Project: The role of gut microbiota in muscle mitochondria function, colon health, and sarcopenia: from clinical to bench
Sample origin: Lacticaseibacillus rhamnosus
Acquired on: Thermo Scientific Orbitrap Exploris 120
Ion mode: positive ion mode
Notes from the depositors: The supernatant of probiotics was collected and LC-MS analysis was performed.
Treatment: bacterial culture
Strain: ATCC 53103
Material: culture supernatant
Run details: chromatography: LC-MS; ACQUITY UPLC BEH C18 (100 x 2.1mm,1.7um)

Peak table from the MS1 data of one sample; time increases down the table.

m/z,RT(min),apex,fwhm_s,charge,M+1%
477.2,3.72,9.5e5,3,-,-
401.2,3.72,9.3e5,3,-,-
286.2,3.72,8.4e5,2,-,-
380.2,3.72,6.3e5,3,-,-
867.4,3.72,5.8e5,3,1,40
278.1,3.72,5.3e5,4,-,-
293.1,3.72,5.2e5,3,-,-
845.4,3.72,5.1e5,6,-,-
669.3,3.72,5.1e5,6,-,-
268.2,3.72,5.1e5,4,-,-
570.3,3.73,5.9e6,3,1,25
592.3,3.73,4.2e6,3,1,33
491.2,3.73,3.1e6,3,1,22
112.1,3.73,1.5e6,5,-,-
608.2,3.73,1.3e6,3,1,29
327.2,3.73,1.2e6,4,-,-
178.1,3.73,1.1e6,9,-,-
513.2,3.73,8.1e5,3,1,19
249.1,3.73,6.5e5,3,-,-
372.2,3.73,6.5e5,3,-,-
544.8,3.73,5.0e5,3,-,-
173.1,3.74,3.8e6,3,-,-
388.2,3.74,3.0e6,3,-,-
519.2,3.74,1.2e6,3,-,-
190.1,3.74,9.5e5,3,-,-
605.3,3.74,6.6e5,4,-,-
817.4,3.74,6.4e5,6,1,47
583.3,3.74,6.3e5,5,-,-
214.6,3.74,6.3e5,3,-,-
795.4,3.74,6.0e5,3,-,-
300.2,3.74,5.3e5,5,-,-
274.2,3.75,1.4e6,5,-,-
432.2,3.75,9.8e5,5,-,-
634.3,3.75,7.3e5,7,-,-
869.4,3.77,7.5e6,3,1,45
328.1,3.77,4.6e6,5,-,-
215.1,3.77,3.2e6,3,-,-
578.3,3.77,2.8e6,3,1,28
556.3,3.77,2.3e6,3,1,28
847.4,3.77,1.3e6,3,1,41
864.4,3.77,1.2e6,3,1,46
447.2,3.77,1.1e6,3,-,-
474.2,3.77,1.0e6,5,-,-
330.2,3.77,9.9e5,3,-,-
885.3,3.77,9.5e5,3,1,54
710.3,3.77,8.6e5,3,1,42
654.4,3.77,8.1e5,3,1,30
350.1,3.77,7.1e5,4,-,-
310.1,3.77,6.8e5,4,-,-
820.4,3.77,6.5e5,4,-,-
484.2,3.77,6.5e5,5,-,-
940.4,3.77,6.3e5,3,-,-
819.9,3.77,5.8e5,5,1,65
602.3,3.78,6.1e6,3,1,25
118.1,3.78,4.1e6,9,-,-
441.2,3.78,2.2e6,3,-,-
640.2,3.78,1.4e6,3,1,37
339.1,3.78,1.1e6,3,-,-
1007.5,3.78,9.8e5,3,1,44
371.2,3.78,9.2e5,3,-,-
552.2,3.78,8.2e5,3,1,32
321.1,3.78,7.5e5,3,-,-
1029.5,3.78,7.2e5,3,1,51
695.4,3.78,6.9e5,7,1,37
892.4,3.78,6.1e5,4,-,-
675.4,3.78,5.8e5,5,-,-
101.1,3.79,7.9e5,3,-,-
296.1,3.80,5.7e6,3,-,-
486.2,3.80,5.4e6,3,1,17
104.1,3.80,4.5e6,3,-,-
537.2,3.80,3.7e6,3,1,15
284.1,3.80,1.8e6,3,-,-
615.3,3.80,1.3e6,2,-,-
184.1,3.80,1.0e6,3,-,-
362.1,3.80,8.8e5,6,-,-
125.0,3.80,8.4e5,3,-,-
613.3,3.80,6.6e5,3,-,-
1064.5,3.80,6.3e5,4,1,60
543.8,3.80,5.6e5,4,-,-
221.0,3.80,5.2e5,3,-,-
471.2,3.81,4.9e6,3,-,-
358.2,3.81,3.1e6,3,1,20
334.2,3.81,6.0e5,9,-,-
543.3,3.81,5.7e5,4,-,-
444.3,3.81,5.7e5,8,-,-
589.3,3.81,5.1e5,3,-,-
499.3,3.82,5.4e6,3,1,24
189.1,3.82,4.4e6,3,-,-
176.1,3.82,2.9e6,4,-,-
317.2,3.82,2.5e6,3,-,-
290.1,3.82,1.9e6,6,-,-
789.3,3.82,1.8e6,3,1,34
159.1,3.82,1.8e6,3,-,-
635.3,3.82,1.3e6,4,-,-
298.1,3.82,5.9e5,4,-,-
403.2,3.82,5.6e5,6,-,-
681.3,3.82,5.4e5,7,-,-
767.4,3.83,4.0e6,4,1,35
286.1,3.83,3.9e6,3,-,-
347.2,3.83,3.0e6,4,-,-
436.2,3.83,2.6e6,5,1,22
570.3,3.83,1.5e6,6,-,-
488.2,3.83,1.4e6,3,-,-
620.3,3.83,1.4e6,3,-,-
826.4,3.83,1.3e6,4,-,-
843.4,3.83,1.2e6,7,1,40
384.2,3.83,1.0e6,3,1,35
302.1,3.83,8.8e5,3,-,-
752.4,3.83,7.7e5,4,-,-
175.1,3.84,7.6e6,3,-,-
270.2,3.84,6.8e6,5,-,-
804.4,3.84,3.3e6,3,1,38
198.1,3.84,1.4e6,3,-,-
288.1,3.84,1.2e6,5,1,25
404.2,3.84,1.1e6,3,-,-
361.2,3.84,1.0e6,6,-,-
357.2,3.84,9.8e5,7,-,-
572.3,3.84,6.3e5,3,-,-
994.4,3.84,5.7e5,3,1,63
450.3,3.85,5.6e6,5,1,24
342.1,3.85,3.7e6,6,-,-
303.2,3.85,3.0e6,3,-,-
304.2,3.85,2.9e6,3,1,13
274.2,3.85,2.3e6,5,-,-
409.2,3.85,2.1e6,4,-,-
203.1,3.85,1.9e6,4,-,-
414.2,3.85,1.8e6,3,-,-
972.4,3.85,1.8e6,3,1,46
714.3,3.85,1.6e6,4,-,-
457.3,3.85,1.5e6,3,1,22
456.2,3.85,1.4e6,5,-,-
562.3,3.85,1.3e6,3,1,54
238.0,3.85,1.3e6,3,-,-
442.2,3.85,1.2e6,4,-,-
331.2,3.85,9.8e5,3,-,-
535.8,3.85,9.3e5,4,1,21
366.1,3.85,8.2e5,4,-,-
446.2,3.85,7.4e5,9,-,-
253.1,3.85,6.7e5,7,-,-
536.3,3.85,6.5e5,3,-,-
251.1,3.85,6.1e5,3,-,-
272.1,3.85,5.9e5,6,-,-
864.0,3.85,5.8e5,3,-,-
863.4,3.85,5.1e5,3,-,-
821.4,3.86,4.1e6,7,1,45
529.3,3.86,2.8e6,3,1,30
630.3,3.86,2.1e6,7,1,38
551.2,3.86,2.0e6,3,-,-
323.1,3.86,1.8e6,5,1,27
154.1,3.86,1.8e6,3,-,-
825.4,3.86,1.7e6,3,-,-
391.2,3.86,1.6e6,5,1,23
817.4,3.86,1.6e6,3,-,-
816.9,3.86,1.5e6,3,1,56
827.9,3.86,1.3e6,3,1,63
890.4,3.86,1.2e6,3,-,-
828.4,3.86,1.2e6,3,-,-
890.9,3.86,1.2e6,3,-,-
301.1,3.86,9.9e5,5,-,-
659.3,3.86,9.3e5,4,-,-
687.3,3.86,9.2e5,3,1,33
489.2,3.86,7.8e5,5,-,-
256.1,3.86,6.6e5,3,-,-
482.3,3.86,5.8e5,3,-,-
242.1,3.88,7.9e6,4,-,-
471.3,3.88,2.3e6,3,-,-
374.2,3.88,1.5e6,5,-,-
825.9,3.88,1.3e6,4,-,-
426.2,3.88,1.3e6,4,1,19
561.3,3.88,1.2e6,4,-,-
240.1,3.88,9.0e5,3,-,-
689.3,3.88,7.1e5,3,-,-
839.4,3.88,6.5e5,3,1,41
226.1,3.88,5.6e5,6,-,-
418.2,3.88,5.4e5,3,-,-
246.2,3.89,4.3e6,3,-,-
257.1,3.89,3.1e6,3,-,-
295.1,3.89,2.9e6,5,-,-
586.3,3.89,1.3e6,3,1,30
285.1,3.89,1.2e6,3,-,-
585.3,3.89,1.1e6,3,-,-
277.1,3.89,1.0e6,6,-,-
341.1,3.89,9.3e5,3,-,-
501.2,3.89,8.5e5,5,-,-
835.4,3.89,8.0e5,3,1,42
388.3,3.89,7.4e5,5,-,-
608.3,3.89,7.2e5,5,-,-
596.3,3.89,4.9e5,5,-,-
252.1,3.90,5.7e6,11,-,-
553.8,3.90,2.7e6,5,1,20
116.0,3.90,2.5e6,3,-,-
268.1,3.90,2.3e6,5,-,-
250.1,3.90,1.9e6,7,-,-
554.3,3.90,1.4e6,5,-,-
396.2,3.90,1.0e6,5,-,-
395.2,3.90,1.0e6,4,-,-
715.4,3.90,1.0e6,5,-,-
628.3,3.90,9.7e5,5,-,-
225.1,3.90,6.9e5,6,-,-
507.3,3.90,5.7e5,5,1,34
